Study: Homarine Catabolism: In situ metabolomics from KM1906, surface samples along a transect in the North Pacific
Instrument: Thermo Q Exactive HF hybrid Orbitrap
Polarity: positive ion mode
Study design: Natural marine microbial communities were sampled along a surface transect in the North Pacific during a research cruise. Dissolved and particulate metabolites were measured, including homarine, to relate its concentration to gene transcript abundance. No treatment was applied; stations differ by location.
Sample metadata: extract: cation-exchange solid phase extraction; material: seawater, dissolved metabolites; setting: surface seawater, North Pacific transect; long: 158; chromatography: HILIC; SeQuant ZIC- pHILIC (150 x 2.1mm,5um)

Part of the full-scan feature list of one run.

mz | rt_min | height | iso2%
482.965 | 14.60 | 1.2e5 | -
223.977 | 14.62 | 5.8e4 | -
716.846 | 14.62 | 3.0e4 | -
711.891 | 14.62 | 2.9e4 | -
161.059 | 14.62 | 2.6e4 | -
829.943 | 14.62 | 2.2e4 | -
276.053 | 14.62 | 2.1e4 | -
487.920 | 14.63 | 8.1e4 | -
602.914 | 14.63 | 8.0e4 | -
599.955 | 14.63 | 3.4e4 | -
407.936 | 14.63 | 2.7e4 | -
484.961 | 14.63 | 2.4e4 | -
604.911 | 14.63 | 2.4e4 | -
330.954 | 14.63 | 1.9e4 | -
510.996 | 14.63 | 1.7e4 | -
243.992 | 14.63 | 1.7e4 | -
727.819 | 14.65 | 1.9e4 | -
355.900 | 14.65 | 1.8e4 | -
96.045 | 14.66 | 5.9e4 | -
96.056 | 14.66 | 5.4e4 | -
85.051 | 14.66 | 5.1e4 | -
120.056 | 14.66 | 4.0e4 | -
137.057 | 14.66 | 4.0e4 | -
77.039 | 14.66 | 3.6e4 | -
722.864 | 14.66 | 3.1e4 | -
86.097 | 14.66 | 2.8e4 | -
470.881 | 14.66 | 2.8e4 | -
159.022 | 14.66 | 2.7e4 | -
113.046 | 14.66 | 2.4e4 | -
107.061 | 14.66 | 2.4e4 | -
97.051 | 14.66 | 2.3e4 | -
136.062 | 14.66 | 2.3e4 | -
255.116 | 14.66 | 2.2e4 | -
139.979 | 14.66 | 2.2e4 | -
187.126 | 14.66 | 2.1e4 | -
371.865 | 14.66 | 2.1e4 | -
144.081 | 14.66 | 2.0e4 | -
127.087 | 14.66 | 1.9e4 | -
170.154 | 14.66 | 1.7e4 | -
211.062 | 14.66 | 1.7e4 | -
240.906 | 14.68 | 7.3e4 | -
218.975 | 14.68 | 6.5e4 | -
377.882 | 14.68 | 6.0e4 | -
492.876 | 14.68 | 4.5e4 | -
123.055 | 14.68 | 3.8e4 | -
69.045 | 14.68 | 3.8e4 | -
612.824 | 14.68 | 2.9e4 | -
281.008 | 14.68 | 2.5e4 | -
401.869 | 14.68 | 2.4e4 | -
402.867 | 14.68 | 2.1e4 | -
125.082 | 14.68 | 1.8e4 | -
375.929 | 14.68 | 1.7e4 | -
73.040 | 14.68 | 1.7e4 | -
108.045 | 14.68 | 1.7e4 | -
220.916 | 14.69 | 1.2e5 | -
285.964 | 14.69 | 8.7e4 | -
166.015 | 14.69 | 7.4e4 | -
324.077 | 14.69 | 5.6e4 | -
340.865 | 14.69 | 4.9e4 | -
417.846 | 14.69 | 4.3e4 | -
405.913 | 14.69 | 4.0e4 | -
297.897 | 14.69 | 3.9e4 | -
303.914 | 14.69 | 3.0e4 | -
450.904 | 14.69 | 2.7e4 | -
322.946 | 14.69 | 2.6e4 | -
455.859 | 14.69 | 2.3e4 | -
373.950 | 14.69 | 2.2e4 | -
261.143 | 14.69 | 2.2e4 | -
420.332 | 14.69 | 2.1e4 | -
227.528 | 14.69 | 2.1e4 | -
491.814 | 14.69 | 2.0e4 | -
256.165 | 14.69 | 1.9e4 | -
338.924 | 14.71 | 6.5e4 | -
278.862 | 14.71 | 5.0e4 | -
460.814 | 14.71 | 2.9e4 | -
502.787 | 14.71 | 2.7e4 | -
210.196 | 14.71 | 2.2e4 | -
151.097 | 14.71 | 1.9e4 | -
341.862 | 14.71 | 1.8e4 | -
284.870 | 14.73 | 9.3e4 | -
224.979 | 14.73 | 5.8e4 | -
264.884 | 14.73 | 4.4e4 | -
319.879 | 14.73 | 3.0e4 | -
303.903 | 14.73 | 2.0e4 | -
360.906 | 14.73 | 2.0e4 | -
384.833 | 14.73 | 2.0e4 | -
128.107 | 14.73 | 1.7e4 | -
240.957 | 14.74 | 1.1e5 | -
180.894 | 14.74 | 3.7e4 | -
342.900 | 14.74 | 3.5e4 | -
404.819 | 14.74 | 3.2e4 | -
258.967 | 14.74 | 2.6e4 | -
166.916 | 14.74 | 2.5e4 | -
281.983 | 14.74 | 2.3e4 | -
442.860 | 14.74 | 2.2e4 | -
199.930 | 14.74 | 2.0e4 | -
354.051 | 14.74 | 1.7e4 | -
204.913 | 14.76 | 9.3e4 | -
239.923 | 14.76 | 8.5e4 | -
498.855 | 14.76 | 4.3e4 | -
306.852 | 14.76 | 4.0e4 | -
420.878 | 14.76 | 3.7e4 | -
270.885 | 14.76 | 2.9e4 | -
238.888 | 14.76 | 2.8e4 | -
205.947 | 14.76 | 2.7e4 | -
300.928 | 14.76 | 2.7e4 | -
304.860 | 14.76 | 2.1e4 | -
198.896 | 14.76 | 2.1e4 | -
222.911 | 14.76 | 2.0e4 | -
618.804 | 14.76 | 1.9e4 | -
166.050 | 14.76 | 1.9e4 | -
212.165 | 14.76 | 1.9e4 | -
378.905 | 14.77 | 4.2e4 | -
276.975 | 14.77 | 3.0e4 | -
115.076 | 14.77 | 2.0e4 | -
175.054 | 14.77 | 1.9e4 | -
223.945 | 14.79 | 2.7e4 | -
360.180 | 14.79 | 1.7e4 | -
135.067 | 14.79 | 1.7e4 | -
338.886 | 14.80 | 2.6e4 | -
128.082 | 14.82 | 1.9e4 | -
220.887 | 14.82 | 1.7e4 | -
130.061 | 14.82 | 1.7e4 | -
77.039 | 14.83 | 3.5e4 | -
369.135 | 14.83 | 2.1e4 | -
234.077 | 14.85 | 8.2e4 | -
107.967 | 14.87 | 1.9e4 | -
335.978 | 14.88 | 3.0e4 | -
178.123 | 14.88 | 1.9e4 | -
128.144 | 14.88 | 1.8e4 | -
60.058 | 14.90 | 2.2e4 | -
279.903 | 14.90 | 1.7e4 | -
239.932 | 14.91 | 1.8e4 | -
140.126 | 14.91 | 1.8e4 | -
379.901 | 14.93 | 1.7e4 | -
338.870 | 14.98 | 1.8e4 | -
261.121 | 14.99 | 1.7e4 | -
136.950 | 15.01 | 5.1e4 | -
367.094 | 15.01 | 2.7e4 | -
333.056 | 15.01 | 2.3e4 | -
476.891 | 15.01 | 1.8e4 | -
187.126 | 15.02 | 1.8e4 | -
314.147 | 15.02 | 1.7e4 | -
96.958 | 15.04 | 8.7e4 | -
294.952 | 15.04 | 6.7e4 | -
313.996 | 15.04 | 4.0e4 | -
165.068 | 15.04 | 2.5e4 | -
212.936 | 15.04 | 1.9e4 | -
378.862 | 15.04 | 1.8e4 | -
97.065 | 15.04 | 1.7e4 | -
280.899 | 15.07 | 1.9e4 | -
202.933 | 15.07 | 1.8e4 | -
462.147 | 15.13 | 1.8e4 | -
218.984 | 15.18 | 1.8e4 | -
297.960 | 15.20 | 1.8e4 | -
582.839 | 15.29 | 1.7e4 | -
334.090 | 15.30 | 1.7e4 | -
304.899 | 15.32 | 3.5e4 | -
166.064 | 15.32 | 3.3e4 | -
93.045 | 15.32 | 2.1e4 | -
246.099 | 15.32 | 1.7e4 | -
456.883 | 15.34 | 3.3e4 | -
197.008 | 15.34 | 2.1e4 | -
391.961 | 15.38 | 9.9e4 | -
478.865 | 15.38 | 5.1e4 | -
344.892 | 15.38 | 3.1e4 | -
266.915 | 15.38 | 2.1e4 | -
600.849 | 15.40 | 2.3e4 | -
379.901 | 15.40 | 1.7e4 | -
476.891 | 15.41 | 2.0e4 | -
136.076 | 15.41 | 1.8e4 | -
186.149 | 15.43 | 1.9e4 | -
110.060 | 15.43 | 1.8e4 | -
153.077 | 15.46 | 2.1e4 | -
203.078 | 15.46 | 1.8e4 | -
99.067 | 15.48 | 1.7e4 | -
440.906 | 15.49 | 2.4e4 | -
435.951 | 15.49 | 2.4e4 | -
188.128 | 15.49 | 1.9e4 | -
444.895 | 15.49 | 1.8e4 | -
97.065 | 15.49 | 1.7e4 | -
469.938 | 15.51 | 5.3e4 | -
274.936 | 15.51 | 1.7e4 | -
457.879 | 15.52 | 3.5e4 | -
480.860 | 15.52 | 2.0e4 | -
383.877 | 15.52 | 1.8e4 | -
127.087 | 15.52 | 1.7e4 | -
474.894 | 15.55 | 8.1e4 | -
105.043 | 15.57 | 4.7e4 | -
401.887 | 15.59 | 6.0e4 | -
500.890 | 15.59 | 3.0e4 | -
578.868 | 15.59 | 2.2e4 | -
596.878 | 15.59 | 1.8e4 | -
402.884 | 15.60 | 3.6e4 | -
274.894 | 15.60 | 1.9e4 | -
518.901 | 15.60 | 1.9e4 | -
303.903 | 15.60 | 1.7e4 | -
354.993 | 15.62 | 2.8e4 | -
362.928 | 15.62 | 2.4e4 | -
522.872 | 15.62 | 2.2e4 | -
